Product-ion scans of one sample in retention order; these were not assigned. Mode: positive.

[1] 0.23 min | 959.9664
|Peak|mz|height|
|:-:|:-:|:-:|
|1|959.9592|1000|
|2|90.9790|250|
|3|334.9128|177|
|4|770.0707|169|
|5|256.9641|150|
|6|150.9708|146|
|7|153.0119|146|
|8|610.9028|138|
|9|275.9601|135|
|10|678.1468|135|
|11|545.9648|131|
|12|575.9516|131|
|13|191.0757|127|
|14|681.0576|127|
|15|826.6766|123|
|16|233.9749|119|
|17|577.5983|119|
|18|817.7117|119|
|19|293.0126|115|
|20|412.0843|115|
|21|461.1058|115|
|22|826.9793|115|

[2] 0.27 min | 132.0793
|Peak|mz|height|
|:-:|:-:|:-:|
|1|90.0572|1000|
|2|132.0795|709|
|3|87.0582|215|
|4|87.0818|73|
|5|115.0546|38|
|6|114.0723|34|

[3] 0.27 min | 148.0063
|Peak|mz|height|
|:-:|:-:|:-:|
|1|84.0466|1000|
|2|84.0831|256|
|3|130.0534|116|
|4|85.0862|94|
|5|85.0304|63|
|6|85.0483|59|
|7|102.0594|39|

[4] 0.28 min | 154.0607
|Peak|mz|height|
|:-:|:-:|:-:|
|1|79.0245|1000|
|2|136.0517|283|
|3|110.0743|128|
|4|76.0400|122|
|5|82.0541|86|
|6|83.0650|73|
|7|93.0438|69|
|8|74.9349|66|

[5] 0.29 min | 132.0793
|Peak|mz|height|
|:-:|:-:|:-:|
|1|90.0576|1000|
|2|132.0798|641|
|3|87.0578|146|
|4|86.0994|62|
|5|87.0821|47|
|6|114.0679|40|
|7|115.0526|39|

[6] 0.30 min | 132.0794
|Peak|mz|height|
|:-:|:-:|:-:|
|1|90.0575|1000|
|2|132.0791|681|
|3|87.0582|130|
|4|86.1002|92|
|5|87.0817|90|
|6|114.0678|59|
|7|115.0523|38|

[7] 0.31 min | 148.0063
|Peak|mz|height|
|:-:|:-:|:-:|
|1|84.0844|1000|
|2|84.0480|957|
|3|130.0904|221|
|4|130.0559|195|
|5|148.0094|145|
|6|140.0081|122|
|7|85.0852|103|
|8|96.0276|103|
|9|131.0545|85|
|10|95.0163|76|

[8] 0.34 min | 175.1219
|Peak|mz|height|
|:-:|:-:|:-:|
|1|175.1210|1000|
|2|95.0116|509|
|3|104.0166|359|
|4|116.0730|312|
|5|130.1027|298|
|6|116.0086|246|
|7|158.0973|175|
|8|96.9241|153|
|9|86.0067|143|
|10|112.0870|100|
|11|125.0144|89|
|12|88.0809|55|
|13|95.0411|53|
|14|134.0201|48|
|15|116.1437|39|
|16|118.0001|38|
|17|101.0021|31|
|18|156.1198|31|
|19|117.0097|30|
|20|95.1147|25|
|21|102.0409|25|
|22|113.0649|23|

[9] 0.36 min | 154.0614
|Peak|mz|height|
|:-:|:-:|:-:|
|1|79.0238|1000|
|2|136.0499|224|
|3|83.0634|124|
|4|74.9333|72|
|5|137.9439|72|
|6|139.0589|72|
|7|81.0489|63|

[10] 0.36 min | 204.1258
|Peak|mz|height|
|:-:|:-:|:-:|
|1|85.0312|1000|
|2|204.1257|349|
|3|79.0242|111|
|4|126.0253|71|
|5|84.0839|66|
|6|144.1070|45|
|7|118.0697|35|
|8|113.1181|34|
|9|134.0688|34|
|10|130.0657|33|

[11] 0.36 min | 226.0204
|Peak|mz|height|
|:-:|:-:|:-:|
|1|84.0473|1000|
|2|155.0251|812|
|3|110.0736|479|
|4|137.0155|458|
|5|148.0068|406|
|6|148.0621|184|
|7|130.0556|117|
|8|165.0107|114|
|9|121.9898|109|
|10|156.0294|108|
|11|183.0223|93|
|12|119.0007|80|
|13|147.0815|77|
|14|122.0753|74|
|15|84.0831|68|
|16|123.0146|65|
|17|184.0026|64|
|18|97.9063|56|
|19|102.0573|54|
|20|210.0894|54|
|21|185.0137|44|
|22|118.9845|42|

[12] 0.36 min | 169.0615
|Peak|mz|height|
|:-:|:-:|:-:|
|1|108.0194|1000|
|2|79.0245|366|
|3|109.0173|341|
|4|90.0591|266|
|5|100.0052|190|
|6|101.0065|113|
|7|110.0131|105|
|8|138.0221|95|
|9|102.0018|94|
|10|117.0235|62|
|11|118.0219|59|
|12|111.0086|46|
|13|139.0175|41|
|14|80.0292|31|
|15|81.0486|30|

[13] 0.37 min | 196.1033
|Peak|mz|height|
|:-:|:-:|:-:|
|1|118.0896|1000|
|2|116.9808|710|
|3|116.0761|194|
|4|79.0251|158|
|5|118.9722|141|
|6|117.0810|81|
|7|119.0943|66|
|8|118.0556|64|
|9|172.0082|51|
|10|120.0655|48|

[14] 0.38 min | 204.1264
|Peak|mz|height|
|:-:|:-:|:-:|
|1|85.0319|1000|
|2|204.1271|247|
|3|79.0240|123|
|4|112.1143|76|
|5|144.1072|75|
|6|126.0252|71|
|7|84.0838|34|
|8|123.0604|34|
|9|145.0518|34|
|10|170.0668|34|
|11|143.0721|32|
|12|118.0615|30|
|13|129.0807|30|

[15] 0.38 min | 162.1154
|Peak|mz|height|
|:-:|:-:|:-:|
|1|162.1171|1000|
|2|103.0418|788|
|3|85.0312|478|
|4|102.0959|425|
|5|85.0628|247|
|6|79.0253|189|
|7|81.0202|175|
|8|91.0557|52|
|9|120.0473|28|

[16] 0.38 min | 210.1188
|Peak|mz|height|
|:-:|:-:|:-:|
|1|86.0995|1000|
|2|132.0796|193|
|3|132.1055|185|
|4|90.0574|144|
|5|87.1018|58|
|6|79.0247|42|

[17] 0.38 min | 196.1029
|Peak|mz|height|
|:-:|:-:|:-:|
|1|118.0896|1000|
|2|116.9795|448|
|3|79.0242|177|
|4|116.0739|79|
|5|118.9787|55|
|6|117.0768|51|
|7|118.0695|46|
|8|110.0758|44|
|9|119.0942|35|

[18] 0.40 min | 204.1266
|Peak|mz|height|
|:-:|:-:|:-:|
|1|85.0320|1000|
|2|204.1266|131|
|3|79.0245|101|
|4|84.0837|86|
|5|146.0623|85|
|6|126.0251|43|
|7|86.0334|42|
|8|118.0680|37|
|9|144.1069|36|
|10|108.0132|35|
|11|143.0757|33|

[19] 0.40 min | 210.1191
|Peak|mz|height|
|:-:|:-:|:-:|
|1|86.0997|1000|
|2|132.1057|292|
|3|132.0795|207|
|4|90.0584|89|
|5|79.0257|62|

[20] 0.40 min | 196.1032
|Peak|mz|height|
|:-:|:-:|:-:|
|1|118.0898|1000|
|2|116.9804|444|
|3|79.0244|354|
|4|117.0761|160|
|5|119.0946|143|
|6|116.0723|120|
|7|97.0335|50|
|8|120.0666|48|
|9|172.9523|45|
|10|80.0256|41|
|11|118.9839|40|
|12|117.9824|33|

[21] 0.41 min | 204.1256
|Peak|mz|height|
|:-:|:-:|:-:|
|1|85.0312|1000|
|2|204.1263|174|
|3|79.0247|151|
|4|84.0836|138|
|5|126.0251|116|
|6|146.0614|46|
|7|145.0536|37|
|8|144.0806|35|
|9|143.0770|32|
|10|144.1069|31|

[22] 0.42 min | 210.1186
|Peak|mz|height|
|:-:|:-:|:-:|
|1|86.0995|1000|
|2|132.0799|208|
|3|132.1055|203|
|4|90.0584|92|
|5|79.0255|31|

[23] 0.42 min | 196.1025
|Peak|mz|height|
|:-:|:-:|:-:|
|1|118.0894|1000|
|2|116.9818|389|
|3|79.0246|173|
|4|117.0778|117|
|5|116.0751|93|
|6|102.0576|85|
|7|83.0560|62|
|8|120.0718|47|
|9|157.9651|40|
|10|180.0751|38|
|11|120.0275|33|

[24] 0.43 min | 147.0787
|Peak|mz|height|
|:-:|:-:|:-:|
|1|84.0472|1000|
|2|84.0836|521|
|3|130.0515|133|
|4|130.0890|56|
|5|95.0117|41|
|6|112.1169|31|

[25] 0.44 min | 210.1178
|Peak|mz|height|
|:-:|:-:|:-:|
|1|86.0992|1000|
|2|132.1050|237|
|3|132.0795|122|
|4|90.0578|64|
|5|79.0239|56|
|6|87.0990|35|

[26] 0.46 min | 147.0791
|Peak|mz|height|
|:-:|:-:|:-:|
|1|84.0472|1000|
|2|84.0837|255|
|3|130.0524|117|
|4|102.0582|58|

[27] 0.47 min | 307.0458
|Peak|mz|height|
|:-:|:-:|:-:|
|1|84.0472|1000|
|2|74.9347|791|
|3|76.0236|597|
|4|157.0223|521|
|5|142.0349|472|
|6|139.0109|413|
|7|156.0286|352|
|8|130.0550|260|
|9|116.0174|232|
|10|123.0471|217|
|11|162.0252|217|
|12|185.0159|186|
|13|186.0095|186|
|14|136.0507|168|
|15|179.0537|168|
|16|170.9534|153|
|17|188.9738|151|
|18|182.0827|145|
|19|152.9502|140|
|20|173.9522|140|
|21|120.0885|138|
|22|188.9242|125|

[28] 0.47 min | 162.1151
|Peak|mz|height|
|:-:|:-:|:-:|
|1|162.1142|1000|
|2|79.0236|863|
|3|81.0191|756|
|4|85.0622|754|
|5|103.0421|443|
|6|102.0955|357|
|7|84.0477|206|
|8|85.0305|92|
|9|80.0278|74|
|10|83.0570|63|
|11|102.9723|63|
|12|84.9643|61|
|13|120.0473|59|
|14|99.0487|57|
|15|84.9162|46|
|16|82.0212|42|
|17|123.0109|32|

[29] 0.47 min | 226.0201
|Peak|mz|height|
|:-:|:-:|:-:|
|1|84.0472|1000|
|2|155.0242|488|
|3|130.0519|452|
|4|148.0084|280|
|5|137.0159|239|
|6|102.0595|200|
|7|110.0750|145|
|8|133.0326|145|
|9|156.0266|134|
|10|157.0223|122|
|11|137.0480|117|
|12|165.0086|100|
|13|148.0650|90|
|14|84.0835|81|
|15|156.0834|77|
|16|104.0577|75|
|17|164.0845|63|
|18|101.0036|61|
|19|87.0301|53|
|20|138.0157|51|
|21|79.0243|50|
|22|95.0115|50|

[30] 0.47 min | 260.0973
|Peak|mz|height|
|:-:|:-:|:-:|
|1|136.0777|1000|
|2|123.0457|814|
|3|91.0576|729|
|4|119.0512|556|
|5|95.0518|396|
|6|165.0577|310|
|7|182.0848|261|
|8|147.0495|171|
|9|125.0022|161|
|10|120.0585|138|
|11|86.0991|88|
|12|109.0695|85|
|13|98.9861|79|
|14|107.0529|78|
|15|104.1086|72|
|16|105.0484|59|
|17|92.0600|53|
|18|137.0832|48|
|19|154.9635|45|
|20|219.9695|33|
|21|110.0795|32|
|22|127.0024|32|

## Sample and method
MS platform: maXis
Sample: method: aqueous extract; run type: pooled QC
Study: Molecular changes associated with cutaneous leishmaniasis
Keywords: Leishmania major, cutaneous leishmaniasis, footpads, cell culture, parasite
